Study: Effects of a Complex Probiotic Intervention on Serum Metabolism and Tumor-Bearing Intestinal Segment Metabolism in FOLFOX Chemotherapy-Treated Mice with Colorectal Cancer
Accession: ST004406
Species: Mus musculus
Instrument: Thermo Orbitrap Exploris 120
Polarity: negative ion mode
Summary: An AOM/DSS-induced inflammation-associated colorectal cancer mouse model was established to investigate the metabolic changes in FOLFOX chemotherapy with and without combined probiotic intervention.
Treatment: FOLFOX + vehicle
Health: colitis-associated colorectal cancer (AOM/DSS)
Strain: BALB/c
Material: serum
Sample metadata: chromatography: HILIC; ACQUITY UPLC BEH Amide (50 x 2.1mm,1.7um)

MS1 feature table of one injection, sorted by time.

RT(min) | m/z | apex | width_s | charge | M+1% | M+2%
1.50 | 873.338 | 5.0e5 | 27 | - | - | -
1.50 | 980.010 | 4.8e5 | 30 | - | - | -
1.50 | 981.341 | 4.2e5 | 30 | 1 | 24 | -
1.50 | 1014.013 | 3.9e5 | 29 | - | - | -
1.50 | 836.505 | 3.6e5 | 29 | 2 | 147 | -
1.50 | 220.031 | 2.3e5 | 6 | - | - | -
1.50 | 835.008 | 2.3e5 | 30 | - | - | -
1.50 | 1064.763 | 2.0e5 | 28 | - | - | -
1.50 | 1013.010 | 1.6e5 | 23 | 3 | 192 | -
1.50 | 865.595 | 1.6e5 | 10 | - | - | -
1.50 | 866.599 | 1.5e5 | 9 | - | - | -
1.50 | 876.667 | 1.4e5 | 13 | - | - | -
1.51 | 837.566 | 7.2e5 | 11 | 1 | 51 | -
1.51 | 196.047 | 5.8e5 | 5 | - | - | -
1.51 | 351.056 | 3.8e5 | 4 | - | - | -
1.51 | 872.007 | 3.7e5 | 15 | - | - | -
1.51 | 1033.013 | 3.5e5 | 30 | - | - | -
1.51 | 1078.014 | 3.5e5 | 27 | - | - | -
1.51 | 1054.675 | 2.8e5 | 29 | - | - | -
1.51 | 1106.014 | 2.6e5 | 12 | - | - | -
1.51 | 1048.018 | 2.5e5 | 31 | - | - | -
1.51 | 782.338 | 2.3e5 | 29 | - | - | -
1.51 | 1103.019 | 2.1e5 | 13 | 1 | 97 | -
1.51 | 1160.016 | 2.0e5 | 29 | - | - | -
1.51 | 901.552 | 1.3e5 | 12 | - | - | -
1.51 | 1156.025 | 1.1e5 | 5 | - | - | -
1.52 | 140.010 | 1.6e6 | 6 | - | - | -
1.52 | 1054.009 | 5.4e5 | 29 | - | - | -
1.52 | 1005.685 | 4.3e5 | 5 | 1 | 54 | 46
1.52 | 194.010 | 2.4e5 | 5 | - | - | -
1.52 | 1173.266 | 2.4e5 | 10 | - | - | -
1.52 | 999.637 | 2.4e5 | 5 | - | - | -
1.52 | 519.244 | 2.0e5 | 5 | - | - | -
1.52 | 933.256 | 1.9e5 | 28 | - | - | -
1.52 | 1092.264 | 1.8e5 | 23 | - | - | -
1.52 | 1023.513 | 1.5e5 | 7 | - | - | -
1.52 | 897.593 | 1.5e5 | 4 | - | - | -
1.52 | 819.670 | 1.4e5 | 3 | - | - | -
1.52 | 1001.643 | 1.2e5 | 3 | - | - | -
1.52 | 604.995 | 1.2e5 | 13 | - | - | -
1.52 | 1049.683 | 1.1e5 | 22 | - | - | -
1.52 | 1173.019 | 9.4e4 | 7 | - | - | -
1.53 | 311.222 | 1.5e6 | 8 | 1 | 22 | -
1.53 | 918.505 | 2.7e5 | 27 | - | - | -
1.53 | 164.057 | 1.7e5 | 6 | - | - | -
1.53 | 804.666 | 1.4e5 | 9 | - | - | -
1.53 | 813.566 | 1.3e5 | 12 | - | - | -
1.53 | 731.331 | 1.2e5 | 9 | - | - | -
1.53 | 1010.011 | 1.2e5 | 4 | - | - | -
1.53 | 870.625 | 1.2e5 | 9 | - | - | -
1.53 | 214.995 | 9.8e4 | 3 | - | - | -
1.53 | 1047.353 | 9.5e4 | 7 | - | - | -
1.54 | 946.006 | 7.7e5 | 29 | - | - | -
1.54 | 868.615 | 2.8e5 | 12 | - | - | -
1.54 | 1077.016 | 2.5e5 | 28 | - | - | -
1.54 | 1171.768 | 2.5e5 | 19 | - | - | -
1.54 | 1065.761 | 2.4e5 | 21 | - | - | -
1.54 | 1131.517 | 1.8e5 | 20 | - | - | -
1.54 | 93.511 | 1.8e5 | 12 | - | - | -
1.54 | 1003.672 | 1.5e5 | 5 | - | - | -
1.54 | 931.510 | 1.3e5 | 5 | - | - | -
1.54 | 837.257 | 1.1e5 | 15 | - | - | -
1.54 | 770.582 | 1.1e5 | 4 | - | - | -
1.54 | 93.622 | 9.8e4 | 5 | - | - | -
1.55 | 1051.346 | 5.9e5 | 29 | - | - | -
1.55 | 838.503 | 4.3e5 | 10 | - | - | -
1.55 | 982.007 | 4.1e5 | 30 | - | - | -
1.55 | 932.755 | 2.5e5 | 29 | - | - | -
1.55 | 1104.518 | 2.1e5 | 9 | - | - | -
1.55 | 915.514 | 1.9e5 | 8 | - | - | -
1.55 | 1144.768 | 1.7e5 | 25 | - | - | -
1.55 | 1186.518 | 1.7e5 | 20 | 2 | 72 | -
1.55 | 1090.772 | 1.5e5 | 4 | - | - | -
1.55 | 819.003 | 1.5e5 | 7 | - | - | -
1.55 | 1079.263 | 1.5e5 | 9 | - | - | -
1.55 | 494.279 | 1.4e5 | 9 | - | - | -
1.55 | 930.509 | 1.2e5 | 16 | - | - | -
1.55 | 961.676 | 1.2e5 | 5 | - | - | -
1.55 | 283.067 | 1.0e5 | 5 | - | - | -
1.56 | 1050.015 | 5.8e5 | 30 | 1 | 65 | -
1.56 | 305.053 | 3.5e5 | 6 | - | - | -
1.56 | 730.000 | 2.8e5 | 29 | - | - | -
1.56 | 1052.511 | 2.4e5 | 29 | 2 | 165 | -
1.56 | 1063.764 | 1.7e5 | 25 | 2 | 106 | -
1.56 | 873.654 | 1.0e5 | 6 | - | - | -
1.58 | 943.011 | 6.1e5 | 29 | 2 | 112 | -
1.58 | 767.575 | 5.6e5 | 9 | 1 | 41 | -
1.58 | 1017.342 | 4.0e5 | 29 | - | - | -
1.58 | 1035.010 | 3.3e5 | 30 | - | - | -
1.58 | 797.655 | 2.9e5 | 6 | - | - | -
1.58 | 944.676 | 2.4e5 | 29 | - | - | -
1.58 | 1013.260 | 2.2e5 | 19 | - | - | -
1.58 | 1015.010 | 2.1e5 | 27 | - | - | -
1.58 | 875.665 | 2.0e5 | 11 | - | - | -
1.58 | 729.500 | 1.7e5 | 27 | - | - | -
1.58 | 131.071 | 1.6e5 | 13 | - | - | -
1.58 | 1092.761 | 1.3e5 | 17 | - | - | -
1.58 | 861.658 | 1.2e5 | 9 | - | - | -
1.58 | 730.665 | 1.2e5 | 5 | - | - | -
1.58 | 472.277 | 1.2e5 | 3 | - | - | -
